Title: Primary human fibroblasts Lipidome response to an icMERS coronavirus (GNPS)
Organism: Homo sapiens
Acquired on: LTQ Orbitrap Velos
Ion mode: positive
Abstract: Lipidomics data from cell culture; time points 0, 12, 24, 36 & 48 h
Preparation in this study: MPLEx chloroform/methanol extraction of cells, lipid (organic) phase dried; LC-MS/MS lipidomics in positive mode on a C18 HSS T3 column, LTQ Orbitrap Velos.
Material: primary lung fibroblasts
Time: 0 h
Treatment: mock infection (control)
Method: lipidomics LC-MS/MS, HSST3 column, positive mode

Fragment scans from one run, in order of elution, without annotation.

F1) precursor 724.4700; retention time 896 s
strong (>30%): 103.039
medium (5-30%): 104.042 121.065 147.065 165.091 233.189 234.193 277.216 278.219
weak (<5%): 105.043 133.086 147.080 279.222

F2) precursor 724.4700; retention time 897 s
strong (>30%): 235.120 277.236 278.263 706.539 707.560
medium (5-30%): 175.073 191.065 233.176 234.196 236.097 237.086 279.186 280.134 321.198 322.249 323.213 324.213 367.284 368.350 593.508 594.503 595.408 705.666
weak (<5%): 209.131 255.247 299.255 303.228 304.200

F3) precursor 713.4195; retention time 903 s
strong (>30%): 216.104 298.182 499.329 581.441
medium (5-30%): 416.350 500.399 538.432 695.673 704.496
weak (<5%): 159.068

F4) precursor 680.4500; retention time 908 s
strong (>30%): 103.039
medium (5-30%): 104.042 105.043 121.065 147.064 165.090 233.189 234.193 277.216 278.219 279.222 578.351
weak (<5%): 133.085

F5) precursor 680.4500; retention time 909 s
strong (>30%): 235.098 277.212 278.213 279.160 550.341 551.347 662.491 663.478
medium (5-30%): 147.037 165.045 191.072 209.081 233.276 234.176 236.087 237.178 255.166 280.123 304.246 321.216 322.242 323.270 324.163 367.289 549.354 577.409 578.397 661.709

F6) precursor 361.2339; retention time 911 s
strong (>30%): 343.217
medium (5-30%): 109.130 123.056 149.081 191.129 233.193 235.152 243.123 259.163 263.283 287.169 291.285 298.286 301.245 303.260 305.195 315.239 317.251 319.233 325.269 329.251 333.274 344.206
weak (<5%): 151.125 193.211 203.131 249.121 342.373

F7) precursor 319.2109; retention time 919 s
strong (>30%): 197.135 263.225 301.210
medium (5-30%): 135.094 149.121 165.177 179.173 191.160 207.043 217.213 219.213 245.255 249.256 259.312 261.287 273.289 275.330 277.223 283.352 302.224
weak (<5%): 123.109 151.140 169.174 235.155

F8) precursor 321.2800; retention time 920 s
strong (>30%): 303.260
medium (5-30%): 109.141 123.087 137.064 149.134 151.087 163.163 177.101 179.209 193.184 219.259 233.192 235.158 261.206 277.310 285.234 321.284
weak (<5%): 207.212 251.158 263.239 265.238 304.179

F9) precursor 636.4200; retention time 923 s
strong (>30%): 507.319 619.493
medium (5-30%): 191.064 209.089 235.116 236.119 237.060 277.224 278.197 279.181 280.127 281.183 321.313 322.233 323.246 506.342 618.511
weak (<5%): 147.122 165.060 192.119 255.245 505.372

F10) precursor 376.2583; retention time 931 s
strong (>30%): 293.243 358.344 359.205
medium (5-30%): 260.297 275.182 291.293 292.294 302.185 313.256 318.333 319.308 331.353 341.308 348.359
weak (<5%): 209.267 274.335 303.241

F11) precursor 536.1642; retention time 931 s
strong (>30%): 149.045 281.050 299.061 415.036
medium (5-30%): 167.055 221.084 223.063 239.094 326.965 341.017 344.976 359.028
weak (<5%): 147.065

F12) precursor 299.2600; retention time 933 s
strong (>30%): 271.280 281.315 282.297
medium (5-30%): 155.135 165.193 177.197 187.170 189.133 193.202 199.238 201.227 215.144 226.990 229.222 239.224 241.232 243.191 253.293 257.257 263.278 265.269 267.174
weak (<5%): 139.129 156.128 175.123 200.200 211.226 225.233

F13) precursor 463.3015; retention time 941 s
strong (>30%): 405.250 445.376
medium (5-30%): 370.766 376.347 403.326 427.367 431.304 446.175
weak (<5%): 444.494 454.774

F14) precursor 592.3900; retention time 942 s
strong (>30%): 462.291 463.290 575.459
medium (5-30%): 165.097 191.037 209.101 210.115 211.094 235.128 236.122 237.107 277.279 278.250 279.214 280.157 281.177 321.316 322.296 323.287 461.327 574.490
weak (<5%): 147.059 166.056 192.096

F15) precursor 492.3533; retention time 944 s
strong (>30%): 303.181 362.158 375.251 405.249 418.221
medium (5-30%): 138.048 361.155 363.273 364.276 417.217 474.282
weak (<5%): 97.064 321.192 364.173

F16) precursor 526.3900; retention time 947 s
strong (>30%): 385.305 509.431
medium (5-30%): 227.187 508.521

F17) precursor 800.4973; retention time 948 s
strong (>30%): 227.176 783.538
medium (5-30%): 487.348 531.440 701.104
weak (<5%): 782.636

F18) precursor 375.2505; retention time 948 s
strong (>30%): 291.194 375.251
medium (5-30%): 259.144 274.167 318.181
weak (<5%): 207.136

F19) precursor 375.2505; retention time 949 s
strong (>30%): 259.142 274.166 291.185
medium (5-30%): 292.074 317.226 318.159 331.277 357.245

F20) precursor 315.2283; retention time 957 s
strong (>30%): 245.117 297.109
medium (5-30%): 149.118 165.090 187.126 195.137 209.137 231.078 241.151 257.248 259.128 269.234 273.185 279.216 283.280 298.168
weak (<5%): 177.112 189.071 239.214 255.245 287.222

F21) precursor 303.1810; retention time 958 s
strong (>30%): 219.089 247.224 285.233
medium (5-30%): 135.051 149.058 181.139 201.153 203.153 215.243 217.219 220.152 229.241 233.217 257.197 259.268 261.207 275.144
weak (<5%): 163.052 189.075 191.109 193.149 205.136 245.217 267.187 286.155

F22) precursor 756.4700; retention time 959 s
strong (>30%): 227.146 739.600
medium (5-30%): 487.443 656.917 657.532 738.700
weak (<5%): 531.489

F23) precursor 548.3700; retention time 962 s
strong (>30%): 417.309 418.284 419.266 530.435 531.408
medium (5-30%): 165.074 166.090 209.113 210.125 235.145 236.137 237.105 253.082 254.188 277.254 278.239 279.223 280.194 321.270 322.288 323.276 505.318

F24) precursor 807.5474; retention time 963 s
strong (>30%): 563.368 647.426
medium (5-30%): 581.379 665.436 731.482 749.493
weak (<5%): 591.361

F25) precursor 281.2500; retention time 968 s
strong (>30%): 263.203
medium (5-30%): 235.182 245.201 246.185 264.160
weak (<5%): 115.021 155.090 169.101 179.139 225.019

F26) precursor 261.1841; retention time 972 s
strong (>30%): 149.064 163.121 177.053 243.157
medium (5-30%): 135.078 151.039 175.153 189.187 191.168 201.124 203.109 205.141 215.032 217.152 219.133 233.146 244.157
weak (<5%): 139.104

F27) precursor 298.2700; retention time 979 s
strong (>30%): 263.267 270.288 280.281 281.227
medium (5-30%): 245.218
weak (<5%): 97.108 281.917

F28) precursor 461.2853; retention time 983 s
strong (>30%): 348.353 405.336 443.349 444.258
medium (5-30%): 149.049 227.208 255.147 306.318 321.280 339.115 347.277 349.267 373.241 387.227 388.267 401.260 403.332 415.309 416.505 419.283 425.293 426.267 429.288 433.261 442.663 452.904
weak (<5%): 359.246 417.380

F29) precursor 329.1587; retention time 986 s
strong (>30%): 187.142 269.194
medium (5-30%): 213.095 217.072 227.188 251.078 253.107 259.235 273.120 311.232
weak (<5%): 207.115 255.119

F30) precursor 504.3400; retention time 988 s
strong (>30%): 103.039
medium (5-30%): 104.042 105.043 121.065 122.068 147.065 165.090 166.094 210.120 233.190 277.216 278.219 279.222 374.187 375.190 504.336
weak (<5%): 108.044 209.117 234.192 235.195

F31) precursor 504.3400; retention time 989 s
strong (>30%): 373.199 374.193 375.186 487.357
medium (5-30%): 209.041 210.046 235.090 363.303 486.357
weak (<5%): 236.060 279.196 322.211

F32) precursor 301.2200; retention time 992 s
strong (>30%): 140.143 282.315
medium (5-30%): 135.080 141.146 149.059 217.121 245.153 263.732 264.234 283.205 283.318
weak (<5%): 123.116 189.090 203.107 231.138

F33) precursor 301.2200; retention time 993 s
strong (>30%): 140.129 255.268 264.232 283.259
medium (5-30%): 125.151 135.129 137.145 141.155 149.085 161.180 173.200 177.168 179.197 189.183 201.188 203.149 215.193 217.158 231.233 241.236 243.184 245.070 259.268 265.168 269.278 273.313 284.253 292.283

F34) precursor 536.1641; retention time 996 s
strong (>30%): 149.044 281.050 299.061 415.035
medium (5-30%): 167.055 221.084 223.063 239.093 326.964 341.017 344.975 359.027
weak (<5%): 147.065

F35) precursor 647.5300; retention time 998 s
strong (>30%): 508.443 535.476 547.242 600.598
medium (5-30%): 140.122 396.347 460.537 526.581 538.782 547.951 576.272 629.518
weak (<5%): 534.537

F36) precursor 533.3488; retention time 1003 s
strong (>30%): 515.491 516.453
medium (5-30%): 300.216 363.282 364.299 421.346 435.272 439.336 452.422 457.328 459.274 473.334 474.192 475.416 477.338 487.341 488.449 489.379 498.472 501.383 514.798 524.908
weak (<5%): 275.271 387.062 403.339 431.509 446.502 469.485

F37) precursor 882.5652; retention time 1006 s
strong (>30%): 581.437 782.548
medium (5-30%): 184.142 216.084 298.165 385.352 467.375 499.329 585.412 668.561 750.612 865.715
weak (<5%): 227.193 742.529 795.629 864.516

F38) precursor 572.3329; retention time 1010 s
strong (>30%): 184.035
medium (5-30%): 554.443 555.387 563.583
weak (<5%): 513.371

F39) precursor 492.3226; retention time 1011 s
strong (>30%): 379.268 380.274

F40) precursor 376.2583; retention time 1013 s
strong (>30%): 293.198 358.276 359.323
medium (5-30%): 99.132 219.162 249.259 254.299 255.297 256.310 260.235 261.266 292.319 302.168 303.125 316.174 318.230 330.257 332.322 340.365 341.279 344.363
weak (<5%): 157.116 182.913 209.188 235.148 246.186 275.268 348.419

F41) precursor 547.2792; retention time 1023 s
strong (>30%): 103.039
medium (5-30%): 104.042 121.064 133.085 147.064 165.090 166.094 177.112 209.116 233.189 247.204 248.207 277.216 278.219 291.232 292.234 349.258 435.319 461.382
weak (<5%): 122.068 134.089 147.080 210.120 234.192

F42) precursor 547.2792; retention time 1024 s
strong (>30%): 529.434 530.427
medium (5-30%): 417.229 418.203 435.328 461.418

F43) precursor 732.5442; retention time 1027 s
strong (>30%): 133.085 184.073
medium (5-30%): 117.091 131.070 177.112
weak (<5%): 97.101 111.117

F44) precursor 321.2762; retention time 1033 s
strong (>30%): 209.160 303.271
medium (5-30%): 151.117 209.805 237.254 245.284 251.215 263.295 265.185 285.323
weak (<5%): 219.178 293.360 304.165

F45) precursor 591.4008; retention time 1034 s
strong (>30%): 255.202 534.359 575.433 584.018
medium (5-30%): 256.255 533.394 574.479
weak (<5%): 549.209

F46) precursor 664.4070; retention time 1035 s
strong (>30%): 156.990 615.305 647.509
medium (5-30%): 271.135 551.471 552.510 573.384 606.561 607.619 608.459 646.599
weak (<5%): 229.189 535.432

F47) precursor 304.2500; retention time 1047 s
strong (>30%): 286.240 287.105
medium (5-30%): 136.153 202.112 234.184 247.221 248.153 258.232 259.235
weak (<5%): 185.098 220.120

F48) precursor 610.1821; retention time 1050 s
strong (>30%): 149.044 221.084 239.094 281.050 285.009 299.061 355.069
medium (5-30%): 167.055 225.042 266.998 344.975 400.984 415.035 418.994

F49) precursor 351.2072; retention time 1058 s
strong (>30%): 315.274 333.352
medium (5-30%): 109.122 123.087 151.159 191.194 305.268
weak (<5%): 149.115

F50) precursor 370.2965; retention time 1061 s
strong (>30%): 227.069 353.245

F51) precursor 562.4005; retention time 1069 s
strong (>30%): 544.454 545.458
medium (5-30%): 450.409 486.297 499.320 502.417 504.426 526.617 527.447 530.477 543.582 553.553
weak (<5%): 362.102 505.320 509.279 516.426 517.517
